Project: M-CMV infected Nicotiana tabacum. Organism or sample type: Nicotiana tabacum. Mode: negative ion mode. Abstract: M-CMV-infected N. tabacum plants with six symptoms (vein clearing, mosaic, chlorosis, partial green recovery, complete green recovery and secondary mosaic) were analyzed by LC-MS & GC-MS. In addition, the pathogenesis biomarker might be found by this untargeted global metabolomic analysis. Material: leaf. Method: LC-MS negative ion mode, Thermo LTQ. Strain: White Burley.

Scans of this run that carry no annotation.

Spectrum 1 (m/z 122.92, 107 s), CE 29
strong (>30%): 122.82
medium (5-30%): 59.62 61.69
weak (<5%): 77.83 93.90 102.69 104.75

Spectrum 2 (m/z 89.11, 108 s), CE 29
strong (>30%): 88.73
medium (5-30%): 87.78

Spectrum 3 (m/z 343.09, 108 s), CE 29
strong (>30%): 180.93 328.17
medium (5-30%): 122.86 148.85 164.77 165.93 235.00 307.21 329.19
weak (<5%): 107.91 128.83 149.86 181.85

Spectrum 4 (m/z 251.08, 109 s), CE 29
strong (>30%): 160.76
medium (5-30%): 100.72 112.89
weak (<5%): 142.86 158.89

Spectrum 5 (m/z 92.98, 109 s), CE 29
strong (>30%): 92.81
weak (<5%): 91.03

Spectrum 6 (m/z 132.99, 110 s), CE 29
strong (>30%): 132.90
weak (<5%): 114.89

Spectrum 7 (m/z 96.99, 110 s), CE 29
strong (>30%): 96.71
weak (<5%): 52.74

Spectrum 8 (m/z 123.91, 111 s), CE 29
strong (>30%): 61.66 79.65
medium (5-30%): 104.92 123.82
weak (<5%): 78.37 91.87 103.77

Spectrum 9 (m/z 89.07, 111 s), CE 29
strong (>30%): 88.93
medium (5-30%): 87.94

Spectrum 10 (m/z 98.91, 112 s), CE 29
strong (>30%): 98.80
weak (<5%): 54.72

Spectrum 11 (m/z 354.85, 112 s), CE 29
strong (>30%): 311.03

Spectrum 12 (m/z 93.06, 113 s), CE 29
strong (>30%): 92.80
medium (5-30%): 91.79

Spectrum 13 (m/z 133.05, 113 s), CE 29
strong (>30%): 132.87
weak (<5%): 114.82

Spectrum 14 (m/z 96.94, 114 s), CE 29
strong (>30%): 96.69
weak (<5%): 52.80

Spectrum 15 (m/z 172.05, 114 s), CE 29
strong (>30%): 152.98 153.95 171.92
weak (<5%): 72.81

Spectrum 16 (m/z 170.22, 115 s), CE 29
strong (>30%): 151.98 152.97
medium (5-30%): 170.01
weak (<5%): 71.88 154.02

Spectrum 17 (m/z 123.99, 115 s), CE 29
strong (>30%): 61.64 79.59
medium (5-30%): 104.87 123.77
weak (<5%): 78.57

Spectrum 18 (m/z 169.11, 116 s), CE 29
strong (>30%): 151.98 153.07
medium (5-30%): 151.16 168.90
weak (<5%): 71.62 124.88

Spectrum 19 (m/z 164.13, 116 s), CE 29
strong (>30%): 146.83 163.89
weak (<5%): 71.90

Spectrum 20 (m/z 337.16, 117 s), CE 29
strong (>30%): 190.85
medium (5-30%): 162.92

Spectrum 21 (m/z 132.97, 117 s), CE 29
strong (>30%): 132.86
weak (<5%): 114.92

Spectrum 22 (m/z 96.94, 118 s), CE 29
strong (>30%): 96.64
weak (<5%): 52.80

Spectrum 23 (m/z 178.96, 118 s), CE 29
strong (>30%): 134.83 142.86 160.85
medium (5-30%): 86.70 88.73 106.64 112.77 118.88 130.77 133.00
weak (<5%): 100.84 116.93 148.77 150.93 158.96 179.07

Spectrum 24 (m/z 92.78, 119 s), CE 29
strong (>30%): 92.77
weak (<5%): 59.93 89.88

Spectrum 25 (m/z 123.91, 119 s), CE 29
strong (>30%): 61.71 79.63
medium (5-30%): 104.96 123.85
weak (<5%): 59.73 91.80 103.92

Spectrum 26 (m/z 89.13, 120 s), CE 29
strong (>30%): 88.79
medium (5-30%): 87.99

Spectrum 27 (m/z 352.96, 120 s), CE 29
strong (>30%): 308.94
medium (5-30%): 172.95 178.82 191.01

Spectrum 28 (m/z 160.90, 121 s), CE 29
strong (>30%): 116.69
medium (5-30%): 88.83 100.95 112.85 130.86 132.71 142.96 160.94
weak (<5%): 72.83 96.84

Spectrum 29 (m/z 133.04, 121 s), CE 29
strong (>30%): 132.92
weak (<5%): 114.94

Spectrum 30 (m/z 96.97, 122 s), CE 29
strong (>30%): 96.77
weak (<5%): 52.62

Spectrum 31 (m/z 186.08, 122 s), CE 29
strong (>30%): 124.94 166.94
medium (5-30%): 90.87 91.82 92.93 115.91 117.01 122.97 123.78 125.96 140.81 142.23 145.92 146.88 147.91 148.85 165.81 167.89 168.92 185.95
weak (<5%): 89.83 103.85 110.78 114.94 121.76 134.83 135.84 154.95

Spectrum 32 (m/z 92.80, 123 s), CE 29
strong (>30%): 92.67
medium (5-30%): 91.79

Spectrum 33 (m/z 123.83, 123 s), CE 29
strong (>30%): 61.77 79.65
medium (5-30%): 78.60 123.87
weak (<5%): 104.81

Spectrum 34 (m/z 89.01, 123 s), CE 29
strong (>30%): 88.76
medium (5-30%): 87.90

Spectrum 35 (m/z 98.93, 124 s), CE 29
strong (>30%): 98.77
weak (<5%): 52.92 54.07 54.75

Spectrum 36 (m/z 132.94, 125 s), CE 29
strong (>30%): 132.92
weak (<5%): 114.84

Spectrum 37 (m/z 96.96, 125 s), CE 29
strong (>30%): 96.70
weak (<5%): 52.67

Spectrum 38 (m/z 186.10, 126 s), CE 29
strong (>30%): 123.87 124.89 140.80 146.88 147.88 165.76 166.87 167.87
medium (5-30%): 89.93 90.90 91.82 92.84 103.85 110.81 115.09 115.85 117.01 121.82 122.82 133.88 134.87 135.87 141.90 145.78 148.89 153.99 154.91 185.98
weak (<5%): 89.00 102.83 114.06 120.90 127.83 142.89 157.09 168.91

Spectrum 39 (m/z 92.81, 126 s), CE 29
strong (>30%): 92.66
weak (<5%): 72.76

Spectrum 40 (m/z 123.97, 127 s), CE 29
strong (>30%): 61.68 79.61
medium (5-30%): 104.85 123.91
weak (<5%): 59.77 92.71 103.88
